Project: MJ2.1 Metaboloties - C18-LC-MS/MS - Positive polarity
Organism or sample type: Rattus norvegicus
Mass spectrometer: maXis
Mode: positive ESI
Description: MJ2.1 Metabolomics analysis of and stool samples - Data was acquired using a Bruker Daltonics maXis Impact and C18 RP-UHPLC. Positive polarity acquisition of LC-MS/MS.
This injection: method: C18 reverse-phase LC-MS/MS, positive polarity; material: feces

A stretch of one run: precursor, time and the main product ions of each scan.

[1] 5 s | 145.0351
mz 122.0191 | ab 78; mz 121.9661 | ab 7; mz 120.9807 | ab 22; mz 102.9702 | ab 33; mz 97.0075 | ab 7; mz 84.9597 | ab 100; mz 56.9652 | ab 5

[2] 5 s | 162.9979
mz 140.9818 | ab 6; mz 140.0297 | ab 21; mz 139.9821 | ab 100; mz 120.9807 | ab 10; mz 116.9660 | ab 50; mz 105.0335 | ab 4; mz 102.9703 | ab 14; mz 98.9556 | ab 4; mz 84.9598 | ab 44; mz 80.9451 | ab 10

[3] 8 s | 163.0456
mz 163.0457 | ab 10; mz 140.9828 | ab 4; mz 140.0298 | ab 18; mz 139.9821 | ab 100; mz 120.9807 | ab 10; mz 116.9660 | ab 48; mz 102.9702 | ab 15; mz 84.9597 | ab 42; mz 80.9451 | ab 9

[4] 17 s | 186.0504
mz 163.0345 | ab 93; mz 162.9674 | ab 20; mz 162.0073 | ab 22; mz 134.9725 | ab 18; mz 133.9649 | ab 23; mz 132.9569 | ab 24; mz 120.9808 | ab 22; mz 117.9796 | ab 32; mz 102.9702 | ab 32; mz 84.9597 | ab 100

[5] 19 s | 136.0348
mz 136.0348 | ab 29; mz 122.0192 | ab 100; mz 113.0189 | ab 41; mz 99.0033 | ab 15; mz 97.0075 | ab 9; mz 84.9597 | ab 7

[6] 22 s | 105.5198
mz 96.0092 | ab 19; mz 90.9477 | ab 7; mz 88.0232 | ab 12; mz 87.0041 | ab 100; mz 79.0180 | ab 8; mz 72.9374 | ab 6; mz 56.9652 | ab 13

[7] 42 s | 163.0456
mz 163.0459 | ab 13; mz 140.9822 | ab 7; mz 140.0299 | ab 21; mz 139.9822 | ab 100; mz 120.9807 | ab 11; mz 116.9661 | ab 54; mz 102.9703 | ab 13; mz 84.9598 | ab 49; mz 80.9452 | ab 10

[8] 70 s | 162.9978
mz 140.0296 | ab 18; mz 139.9821 | ab 100; mz 134.0123 | ab 5; mz 120.9807 | ab 10; mz 116.9660 | ab 55; mz 102.9702 | ab 14; mz 98.9556 | ab 5; mz 84.9597 | ab 36; mz 80.9451 | ab 11

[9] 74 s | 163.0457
mz 163.0459 | ab 9; mz 140.9825 | ab 4; mz 140.0296 | ab 17; mz 139.9821 | ab 100; mz 120.9809 | ab 6; mz 116.9661 | ab 48; mz 102.9702 | ab 11; mz 84.9597 | ab 37; mz 80.9452 | ab 9

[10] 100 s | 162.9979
mz 140.9813 | ab 5; mz 140.0298 | ab 18; mz 139.9821 | ab 100; mz 134.0125 | ab 4; mz 120.9807 | ab 8; mz 116.9661 | ab 57; mz 102.9702 | ab 14; mz 98.9553 | ab 5; mz 84.9598 | ab 47; mz 80.9451 | ab 13

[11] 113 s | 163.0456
mz 163.0460 | ab 10; mz 143.9966 | ab 4; mz 140.9829 | ab 4; mz 140.0297 | ab 22; mz 139.9821 | ab 100; mz 120.9809 | ab 9; mz 116.9661 | ab 50; mz 102.9702 | ab 15; mz 84.9597 | ab 44; mz 80.9452 | ab 11

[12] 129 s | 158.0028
mz 153.9559 | ab 21; mz 146.9613 | ab 43; mz 135.9453 | ab 24; mz 128.9506 | ab 45; mz 125.9610 | ab 13; mz 125.0025 | ab 100; mz 106.9919 | ab 32; mz 97.0076 | ab 36; mz 90.9478 | ab 11; mz 55.9348 | ab 45

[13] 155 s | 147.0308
mz 142.0254 | ab 11; mz 124.0148 | ab 100; mz 123.9644 | ab 38; mz 123.0223 | ab 5; mz 122.0191 | ab 16; mz 120.0236 | ab 5; mz 97.0075 | ab 11; mz 88.9527 | ab 18; mz 84.9597 | ab 11

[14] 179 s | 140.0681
mz 140.0681 | ab 100; mz 134.0122 | ab 3; mz 116.9721 | ab 3; mz 116.9657 | ab 22; mz 116.0017 | ab 4; mz 114.0889 | ab 6; mz 97.9913 | ab 4; mz 97.0283 | ab 7; mz 74.0966 | ab 53; mz 56.9652 | ab 66

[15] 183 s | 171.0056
mz 150.0142 | ab 100; mz 149.9404 | ab 10; mz 148.9769 | ab 25; mz 132.0036 | ab 16; mz 130.9662 | ab 8; mz 125.9609 | ab 9; mz 122.0191 | ab 61; mz 99.0031 | ab 10

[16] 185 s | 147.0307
mz 147.0309 | ab 5; mz 142.0253 | ab 16; mz 124.0148 | ab 100; mz 123.9644 | ab 43; mz 123.0225 | ab 5; mz 122.0192 | ab 19; mz 97.0076 | ab 12; mz 88.9523 | ab 6; mz 84.9596 | ab 17; mz 64.9277 | ab 4

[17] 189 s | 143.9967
mz 122.0191 | ab 38; mz 121.9661 | ab 6; mz 120.9808 | ab 24; mz 120.0235 | ab 8; mz 102.9702 | ab 34; mz 97.0076 | ab 5; mz 88.0232 | ab 28; mz 84.9598 | ab 100; mz 79.0180 | ab 29; mz 56.9652 | ab 10

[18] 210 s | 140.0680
mz 140.0681 | ab 87; mz 116.9655 | ab 16; mz 116.0017 | ab 6; mz 114.0888 | ab 5; mz 112.0871 | ab 5; mz 97.9915 | ab 4; mz 97.0283 | ab 10; mz 74.0966 | ab 48; mz 56.9652 | ab 100

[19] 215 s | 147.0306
mz 142.0256 | ab 23; mz 124.0148 | ab 100; mz 123.9643 | ab 49; mz 123.0231 | ab 6; mz 122.0192 | ab 16; mz 102.9699 | ab 6; mz 97.0077 | ab 12; mz 88.9526 | ab 5; mz 84.9596 | ab 6; mz 64.9276 | ab 6

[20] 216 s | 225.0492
mz 202.0331 | ab 23; mz 200.9723 | ab 11; mz 177.9565 | ab 10; mz 170.0521 | ab 11; mz 162.0074 | ab 100; mz 159.9684 | ab 9; mz 155.9749 | ab 25; mz 143.9968 | ab 23; mz 102.9702 | ab 9; mz 84.9599 | ab 60

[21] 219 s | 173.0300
mz 150.0141 | ab 100; mz 149.9400 | ab 6; mz 148.9767 | ab 15; mz 132.0034 | ab 15; mz 125.9612 | ab 5; mz 122.0191 | ab 60; mz 99.0032 | ab 11

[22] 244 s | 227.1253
mz 227.1254 | ab 29; mz 181.9512 | ab 17; mz 180.0177 | ab 10; mz 163.9398 | ab 15; mz 163.0024 | ab 9; mz 162.0072 | ab 100; mz 143.9967 | ab 25; mz 102.9702 | ab 20; mz 90.9766 | ab 19; mz 84.9598 | ab 80

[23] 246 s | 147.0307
mz 142.0252 | ab 21; mz 124.0149 | ab 100; mz 123.9644 | ab 62; mz 122.0194 | ab 11; mz 97.0075 | ab 11; mz 88.9527 | ab 8; mz 84.9598 | ab 17; mz 64.9276 | ab 15

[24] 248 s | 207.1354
mz 184.9690 | ab 5; mz 162.0076 | ab 6; mz 143.9968 | ab 45; mz 125.9864 | ab 12; mz 120.9808 | ab 15; mz 102.9702 | ab 25; mz 84.9597 | ab 100

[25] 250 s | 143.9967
mz 122.0191 | ab 43; mz 121.9660 | ab 15; mz 120.9808 | ab 20; mz 120.0235 | ab 8; mz 102.9702 | ab 31; mz 88.0231 | ab 84; mz 84.9597 | ab 100; mz 79.0180 | ab 96; mz 70.0126 | ab 9; mz 56.9652 | ab 19

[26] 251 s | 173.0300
mz 150.0142 | ab 100; mz 149.9404 | ab 5; mz 148.9769 | ab 10; mz 132.0035 | ab 15; mz 130.9665 | ab 5; mz 122.0192 | ab 58; mz 99.0032 | ab 12

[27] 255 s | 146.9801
mz 142.0254 | ab 18; mz 124.0149 | ab 100; mz 123.9643 | ab 89; mz 123.0225 | ab 5; mz 122.0189 | ab 10; mz 105.9534 | ab 4; mz 97.0077 | ab 8; mz 88.9525 | ab 10; mz 84.9597 | ab 14; mz 64.9276 | ab 19

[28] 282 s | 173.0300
mz 150.0142 | ab 100; mz 149.9403 | ab 11; mz 148.9769 | ab 9; mz 132.0034 | ab 16; mz 122.0192 | ab 56; mz 99.0033 | ab 11

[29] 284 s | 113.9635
mz 113.9634 | ab 11; mz 108.9583 | ab 21; mz 99.0059 | ab 8; mz 91.0008 | ab 8; mz 90.9476 | ab 52; mz 90.0196 | ab 6; mz 90.0007 | ab 4; mz 80.0345 | ab 34; mz 72.9373 | ab 70; mz 71.0293 | ab 100

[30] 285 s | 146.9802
mz 146.9804 | ab 5; mz 142.0257 | ab 8; mz 124.0148 | ab 38; mz 123.9644 | ab 100; mz 122.0193 | ab 5; mz 105.9536 | ab 7; mz 97.0076 | ab 4; mz 84.9598 | ab 6; mz 64.9276 | ab 19

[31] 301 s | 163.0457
mz 163.0459 | ab 49; mz 140.0298 | ab 100; mz 139.9821 | ab 33; mz 122.0193 | ab 8; mz 116.9662 | ab 17; mz 113.9638 | ab 10; mz 105.0335 | ab 9; mz 102.9702 | ab 9; mz 100.0243 | ab 8; mz 84.9597 | ab 31

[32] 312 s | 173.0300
mz 150.0142 | ab 100; mz 149.9404 | ab 21; mz 148.9769 | ab 9; mz 132.0036 | ab 15; mz 131.9298 | ab 5; mz 122.0192 | ab 61; mz 99.0032 | ab 11; mz 90.9033 | ab 6

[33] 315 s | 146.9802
mz 146.9807 | ab 4; mz 142.0253 | ab 6; mz 124.0148 | ab 26; mz 123.9644 | ab 100; mz 105.9537 | ab 6; mz 84.9596 | ab 4; mz 64.9276 | ab 18

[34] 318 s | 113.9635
mz 113.9636 | ab 12; mz 108.9582 | ab 22; mz 100.0058 | ab 6; mz 99.0059 | ab 8; mz 91.0009 | ab 14; mz 90.9477 | ab 54; mz 90.0005 | ab 9; mz 80.0345 | ab 44; mz 72.9373 | ab 66; mz 71.0294 | ab 100

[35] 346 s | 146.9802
mz 146.9801 | ab 5; mz 142.0255 | ab 4; mz 124.0149 | ab 28; mz 123.9644 | ab 100; mz 105.9536 | ab 5; mz 64.9276 | ab 19

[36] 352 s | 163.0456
mz 163.0460 | ab 55; mz 140.0297 | ab 100; mz 139.9817 | ab 20; mz 131.9746 | ab 10; mz 118.0349 | ab 6; mz 116.9660 | ab 10; mz 113.9635 | ab 14; mz 105.0335 | ab 18; mz 100.0243 | ab 13; mz 84.9599 | ab 27

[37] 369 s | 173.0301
mz 173.0299 | ab 6; mz 150.0142 | ab 100; mz 149.9403 | ab 19; mz 148.9769 | ab 8; mz 132.0034 | ab 13; mz 122.0192 | ab 67; mz 99.0033 | ab 11; mz 90.9033 | ab 5

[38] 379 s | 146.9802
mz 146.9804 | ab 4; mz 142.0254 | ab 5; mz 124.0149 | ab 27; mz 123.9644 | ab 100; mz 105.9538 | ab 6; mz 64.9276 | ab 19

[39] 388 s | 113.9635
mz 108.9583 | ab 5; mz 100.0241 | ab 4; mz 99.0060 | ab 6; mz 91.0009 | ab 9; mz 90.9477 | ab 12; mz 90.0007 | ab 9; mz 80.0345 | ab 35; mz 72.9374 | ab 17; mz 71.0294 | ab 100

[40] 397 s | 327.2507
mz 327.2501 | ab 100; mz 303.9195 | ab 8; mz 95.0158 | ab 32; mz 73.9430 | ab 5; mz 70.9774 | ab 5

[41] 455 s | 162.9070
mz 140.0293 | ab 13; mz 131.9738 | ab 18; mz 117.9800 | ab 18; mz 106.1074 | ab 12; mz 105.0334 | ab 100; mz 92.8623 | ab 11; mz 87.8704 | ab 12

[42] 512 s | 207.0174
mz 184.0015 | ab 17; mz 165.9910 | ab 8; mz 165.1137 | ab 6; mz 156.9904 | ab 7; mz 148.0870 | ab 5; mz 133.9746 | ab 49; mz 116.9723 | ab 6; mz 115.9640 | ab 100; mz 84.9598 | ab 7

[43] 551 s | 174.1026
mz 174.1025 | ab 100; mz 158.0714 | ab 7; mz 151.9400 | ab 60; mz 149.9403 | ab 7; mz 133.9277 | ab 9; mz 133.0769 | ab 6; mz 92.9044 | ab 5; mz 65.9249 | ab 4
